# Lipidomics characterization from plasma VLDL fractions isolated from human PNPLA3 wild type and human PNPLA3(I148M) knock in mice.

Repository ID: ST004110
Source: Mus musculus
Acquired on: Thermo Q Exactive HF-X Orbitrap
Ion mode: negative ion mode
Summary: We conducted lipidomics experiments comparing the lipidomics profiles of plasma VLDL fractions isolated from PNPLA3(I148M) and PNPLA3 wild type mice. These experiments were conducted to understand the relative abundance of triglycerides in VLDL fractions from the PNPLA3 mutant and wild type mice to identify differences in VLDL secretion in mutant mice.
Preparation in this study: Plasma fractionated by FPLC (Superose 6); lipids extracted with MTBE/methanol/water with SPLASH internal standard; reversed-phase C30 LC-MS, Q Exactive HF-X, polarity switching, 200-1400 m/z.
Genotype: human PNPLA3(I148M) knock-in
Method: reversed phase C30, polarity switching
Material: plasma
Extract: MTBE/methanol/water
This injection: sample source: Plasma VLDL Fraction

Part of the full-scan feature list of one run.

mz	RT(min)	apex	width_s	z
590.8313	21.23	7.9e4	6	-
557.9175	21.23	7.3e4	19	-
264.0954	21.23	7.2e4	7	-
312.9190	21.23	7.1e4	4	-
227.1150	21.23	7.0e4	6	-
625.9054	21.23	6.1e4	8	-
248.9366	21.24	2.0e5	15	-
540.8582	21.24	1.9e5	24	-
467.9483	21.24	1.8e5	11	-
285.9674	21.24	1.7e5	12	-
212.9876	21.24	1.7e5	10	-
442.8946	21.24	1.7e5	13	-
329.1584	21.24	1.3e5	61	-
401.9260	21.24	1.3e5	8	-
535.9356	21.24	1.1e5	17	-
439.8890	21.24	1.1e5	39	-
469.9138	21.24	1.1e5	9	-
402.9854	21.24	1.1e5	8	-
321.9442	21.24	1.0e5	11	-
468.8973	21.24	1.0e5	9	-
702.5886	21.24	9.1e4	10	-
507.8763	21.24	8.9e4	11	-
341.1583	21.24	8.4e4	17	-
713.6216	21.24	6.0e4	6	-
204.9701	21.26	1.8e5	15	-
399.9601	21.26	1.6e5	10	-
396.8916	21.26	1.5e5	11	-
300.9762	21.26	1.4e5	13	-
542.8550	21.26	1.3e5	19	-
362.9415	21.26	1.3e5	10	-
458.8949	21.26	1.3e5	22	-
471.4046	21.26	1.1e5	11	-
262.9895	21.26	1.1e5	21	-
333.9385	21.26	1.1e5	12	-
346.9975	21.26	1.1e5	17	-
421.9426	21.26	1.1e5	19	-
304.1266	21.26	1.1e5	14	-
301.0767	21.26	9.6e4	10	-
239.1293	21.26	9.5e4	16	-
588.8351	21.26	9.3e4	12	-
457.9194	21.26	9.1e4	4	-
413.0907	21.27	2.1e5	17	-
378.9189	21.27	2.1e5	15	-
472.9363	21.27	1.6e5	17	-
466.9446	21.27	1.2e5	14	-
460.8918	21.27	1.2e5	11	-
371.9016	21.27	1.1e5	24	-
542.4863	21.27	1.0e5	44	-
221.1545	21.27	9.8e4	17	-
342.0534	21.27	9.4e4	39	-
365.1351	21.27	9.0e4	14	-
343.9259	21.27	8.9e4	5	-
266.0751	21.27	8.1e4	8	-
293.1028	21.27	7.9e4	5	-
274.9766	21.27	7.3e4	5	-
574.8195	21.27	6.7e4	11	-
336.9418	21.27	6.6e4	6	-
484.9550	21.29	1.4e5	48	-
248.8299	21.29	1.4e5	18	-
556.8719	21.29	1.3e5	13	-
486.9521	21.29	1.0e5	45	-
737.5807	21.29	9.2e4	8	-
331.1128	21.29	8.8e4	70	-
203.0206	21.29	8.3e4	12	-
598.5487	21.29	8.2e4	11	-
208.0725	21.29	8.0e4	11	-
327.0929	21.29	7.4e4	8	-
238.0079	21.29	7.3e4	10	-
471.9431	21.29	6.4e4	14	-
446.9065	21.30	1.5e5	13	-
236.1055	21.30	1.4e5	23	-
376.9040	21.30	1.1e5	10	-
557.5009	21.30	8.6e4	6	-
400.1089	21.30	8.4e4	20	-
308.9163	21.30	8.3e4	10	-
679.6624	21.30	7.5e4	4	-
525.9067	21.30	6.8e4	7	-
212.9110	21.30	6.2e4	6	-
426.9853	21.32	8.0e4	8	-
538.9599	21.32	6.9e4	13	-
779.7505	21.32	6.7e4	12	-
514.9217	21.33	1.4e5	49	-
249.1197	21.33	1.0e5	14	-
255.1099	21.33	9.7e4	25	-
519.9190	21.33	6.0e4	9	-
219.1091	21.33	5.9e4	4	-
548.8832	21.35	8.7e4	16	-
511.4737	21.36	8.1e4	19	-
566.5611	21.36	6.6e4	5	-
608.8468	21.37	5.5e4	6	-
498.7847	21.39	1.4e5	8	-
570.8901	21.39	1.2e5	14	-
258.9163	21.39	1.1e5	7	-
557.8340	21.39	7.9e4	8	-
248.9369	21.42	1.8e5	5	-
593.5887	21.42	1.5e5	87	-
572.8877	21.42	1.2e5	22	-
262.1237	21.42	1.0e5	25	-
362.8760	21.42	9.5e4	23	-
536.9287	21.42	9.3e4	12	-
299.1483	21.42	5.6e4	5	-
205.0519	21.42	5.2e4	12	-
212.9106	21.43	1.6e5	4	-
584.9066	21.43	1.2e5	17	-
606.8490	21.43	1.1e5	9	-
838.9482	21.43	1.0e5	11	-
334.9975	21.43	9.1e4	9	-
375.1643	21.45	6.9e4	7	-
341.1586	21.45	6.6e4	9	-
231.0485	21.46	8.3e4	15	-
510.8826	21.46	6.0e4	9	-
525.4710	21.46	5.3e4	8	-
539.5053	21.48	1.0e5	12	-
679.6609	21.48	9.5e4	7	-
341.1080	21.48	9.0e4	8	-
486.4235	21.48	6.0e4	7	-
333.9383	21.49	8.3e4	9	-
622.6244	21.49	6.8e4	11	-
485.1615	21.49	6.0e4	3	-
620.8646	21.51	9.8e4	18	-
534.9304	21.51	8.4e4	9	-
266.9099	21.52	9.7e4	4	-
219.0983	21.52	8.7e4	37	-
568.8918	21.52	8.0e4	19	-
586.9037	21.54	9.8e4	18	-
702.5877	21.54	7.8e4	9	-
538.5298	21.54	6.8e4	6	-
372.1268	21.55	9.6e4	51	-
618.8677	21.55	9.1e4	16	-
574.8847	21.55	7.6e4	19	-
203.0205	21.55	6.4e4	6	-
243.0604	21.57	1.5e5	17	-
315.1425	21.57	9.1e4	16	-
622.8619	21.57	8.2e4	12	-
264.9344	21.58	9.6e4	20	-
253.0891	21.60	8.2e4	20	-
578.8696	21.60	7.4e4	10	-
457.1669	21.60	7.1e4	7	-
229.1077	21.60	6.8e4	10	-
737.5813	21.61	9.7e4	25	-
426.9853	21.61	9.6e4	13	-
446.9067	21.61	9.2e4	11	-
243.1028	21.61	7.4e4	8	-
544.9677	21.61	7.3e4	11	-
539.5052	21.61	7.1e4	5	-
411.3851	21.63	1.1e5	71	-
286.1161	21.63	1.0e5	62	-
557.5038	21.63	7.5e4	18	-
557.9181	21.63	7.4e4	4	-
209.9267	21.63	5.9e4	8	-
439.8890	21.64	1.1e5	4	-
535.9355	21.64	9.0e4	10	-
315.1035	21.64	8.9e4	13	-
486.9521	21.64	8.3e4	37	-
536.8851	21.64	7.3e4	5	-
852.9650	21.65	1.4e5	16	-
358.0858	21.65	1.0e5	34	-
510.8821	21.65	9.4e4	10	-
506.8723	21.65	9.3e4	12	-
402.9851	21.65	9.0e4	13	-
542.8557	21.65	7.9e4	7	-
427.1064	21.65	7.8e4	7	-
249.0095	21.67	1.5e5	8	-
522.9112	21.67	1.1e5	30	-
556.8715	21.67	1.0e5	10	-
248.8266	21.67	9.3e4	19	-
266.9105	21.67	9.2e4	11	-
212.9107	21.67	9.0e4	12	-
743.5954	21.67	8.7e4	21	-
285.9674	21.67	8.3e4	17	-
807.7817	21.67	8.1e4	5	-
489.9301	21.67	8.1e4	5	-
584.8403	21.67	7.3e4	11	-
504.8788	21.67	7.0e4	9	-
299.1484	21.67	6.1e4	5	-
507.8767	21.68	1.0e5	11	-
534.8671	21.68	7.6e4	7	-
301.5269	21.68	6.6e4	30	-
208.0725	21.70	8.7e4	8	-
407.1458	21.70	7.2e4	4	-
257.1257	21.70	7.2e4	3	-
724.6903	21.70	7.0e4	19	-
727.6510	21.70	5.7e4	7	-
375.1524	21.71	1.0e5	7	-
300.1315	21.71	8.9e4	9	-
485.1622	21.71	7.1e4	14	-
854.9619	21.73	8.6e4	18	-
623.6008	21.73	8.4e4	4	-
646.8576	21.73	7.4e4	15	-
371.1687	21.73	7.1e4	7	-
622.6244	21.73	6.7e4	4	-
249.1189	21.74	8.9e4	5	-
608.6075	21.74	8.1e4	13	-
460.8916	21.74	5.5e4	5	-
344.0909	21.76	1.0e5	84	-
492.8562	21.76	9.4e4	21	-
248.9281	21.76	7.4e4	10	-
245.9889	21.76	7.2e4	10	-
385.1343	21.76	7.2e4	12	-
426.9512	21.77	9.8e4	40	-
